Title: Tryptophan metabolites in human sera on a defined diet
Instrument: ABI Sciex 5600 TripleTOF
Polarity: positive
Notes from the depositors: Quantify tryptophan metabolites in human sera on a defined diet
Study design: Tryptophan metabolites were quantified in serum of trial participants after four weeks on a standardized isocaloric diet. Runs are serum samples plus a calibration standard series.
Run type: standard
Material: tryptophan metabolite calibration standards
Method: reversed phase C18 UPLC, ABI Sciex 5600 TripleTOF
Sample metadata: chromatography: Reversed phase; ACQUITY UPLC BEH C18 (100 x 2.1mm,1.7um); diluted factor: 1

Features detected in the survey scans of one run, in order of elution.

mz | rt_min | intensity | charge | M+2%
221.177 | 4.79 | 1.8e2 | - | -
171.165 | 4.79 | 1.7e2 | - | -
124.098 | 4.79 | 1.7e2 | - | -
113.117 | 4.79 | 1.6e2 | - | -
188.114 | 4.79 | 1.5e2 | - | -
217.028 | 4.79 | 1.5e2 | - | -
234.116 | 4.79 | 1.4e2 | - | -
125.997 | 4.79 | 1.4e2 | - | -
265.897 | 4.79 | 1.4e2 | - | -
176.996 | 4.79 | 1.4e2 | - | -
246.890 | 4.79 | 1.3e2 | - | -
181.109 | 4.79 | 1.3e2 | - | -
213.948 | 4.79 | 1.3e2 | - | -
150.042 | 4.79 | 1.3e2 | - | -
209.107 | 4.79 | 1.2e2 | - | -
139.052 | 4.79 | 1.2e2 | - | -
141.997 | 4.79 | 1.2e2 | - | -
190.129 | 4.79 | 1.2e2 | - | -
135.008 | 4.79 | 1.1e2 | - | -
179.006 | 4.79 | 1.1e2 | - | -
355.116 | 4.79 | 1.1e2 | - | -
196.120 | 4.79 | 1.1e2 | - | -
132.016 | 4.79 | 1.0e2 | - | -
116.081 | 4.79 | 1.0e2 | - | -
86.103 | 4.79 | 8.3e1 | - | -
202.131 | 4.79 | 8.0e1 | - | -
201.908 | 4.79 | 7.9e1 | - | -
197.105 | 4.79 | 7.3e1 | - | -
242.285 | 4.79 | 6.6e1 | - | -
122.073 | 4.79 | 6.2e1 | - | -
120.091 | 4.79 | 6.2e1 | - | -
114.065 | 4.79 | 6.1e1 | - | -
102.064 | 4.79 | 5.7e1 | - | -
86.947 | 4.79 | 5.3e1 | - | -
129.984 | 4.83 | 2.3e2 | - | -
172.010 | 4.87 | 2.0e2 | - | -
171.098 | 4.87 | 1.8e2 | - | -
99.053 | 4.87 | 1.6e2 | - | -
143.122 | 4.87 | 1.5e2 | - | -
137.075 | 4.87 | 1.4e2 | - | -
381.329 | 4.87 | 1.4e2 | - | -
293.885 | 4.87 | 1.2e2 | - | -
119.098 | 4.87 | 1.0e2 | - | -
150.144 | 4.87 | 8.6e1 | - | -
108.054 | 4.87 | 7.9e1 | - | -
156.118 | 4.87 | 7.8e1 | - | -
153.070 | 4.87 | 7.7e1 | - | -
185.210 | 4.87 | 7.1e1 | - | -
135.129 | 4.87 | 6.2e1 | - | -
155.019 | 4.91 | 1.0e2 | - | -
125.109 | 4.91 | 8.4e1 | - | -
130.020 | 4.91 | 6.5e1 | - | -
258.128 | 4.91 | 6.1e1 | - | -
154.982 | 4.95 | 2.1e2 | - | -
151.938 | 4.95 | 1.5e2 | - | -
225.940 | 4.95 | 1.4e2 | - | -
255.261 | 4.95 | 8.8e1 | - | -
213.910 | 4.95 | 8.6e1 | - | -
143.004 | 4.95 | 8.3e1 | - | -
172.881 | 4.95 | 8.2e1 | - | -
123.128 | 4.95 | 5.4e1 | - | -
144.997 | 4.99 | 7.5e1 | - | -
172.153 | 4.99 | 5.2e1 | - | -
96.669 | 4.99 | 5.1e1 | - | -
57.938 | 4.99 | 4.8e1 | - | -
87.931 | 4.99 | 4.3e1 | - | -
53.942 | 4.99 | 3.7e1 | - | -
138.069 | 5.06 | 8.3e1 | - | -
152.089 | 5.06 | 6.8e1 | - | -
142.099 | 5.10 | 1.3e2 | - | -
186.133 | 5.10 | 1.1e2 | - | -
118.976 | 5.10 | 1.0e2 | - | -
127.985 | 5.10 | 1.0e2 | - | -
147.059 | 5.10 | 9.0e1 | - | -
216.150 | 5.10 | 9.0e1 | - | -
122.093 | 5.10 | 7.9e1 | - | -
235.233 | 5.10 | 6.3e1 | - | -
239.116 | 5.14 | 2.2e2 | - | -
279.127 | 5.14 | 2.2e2 | - | -
271.296 | 5.14 | 1.3e2 | - | -
276.940 | 5.14 | 1.1e2 | - | -
157.101 | 5.14 | 1.0e2 | - | -
187.981 | 5.14 | 1.0e2 | - | -
196.910 | 5.14 | 9.5e1 | - | -
202.125 | 5.14 | 8.5e1 | - | -
165.080 | 5.14 | 8.3e1 | - | -
260.966 | 5.14 | 8.1e1 | - | -
465.506 | 5.14 | 7.9e1 | - | -
127.972 | 5.14 | 7.3e1 | - | -
239.190 | 5.14 | 6.7e1 | - | -
141.107 | 5.14 | 6.5e1 | - | -
144.973 | 5.14 | 4.8e1 | - | -
187.083 | 5.18 | 1.4e2 | - | -
383.342 | 5.18 | 1.2e2 | - | -
197.935 | 5.18 | 1.2e2 | - | -
166.104 | 5.18 | 1.2e2 | - | -
267.018 | 5.18 | 8.9e1 | - | -
160.112 | 5.18 | 5.5e1 | - | -
133.114 | 5.18 | 4.7e1 | - | -
241.912 | 5.22 | 1.1e2 | - | -
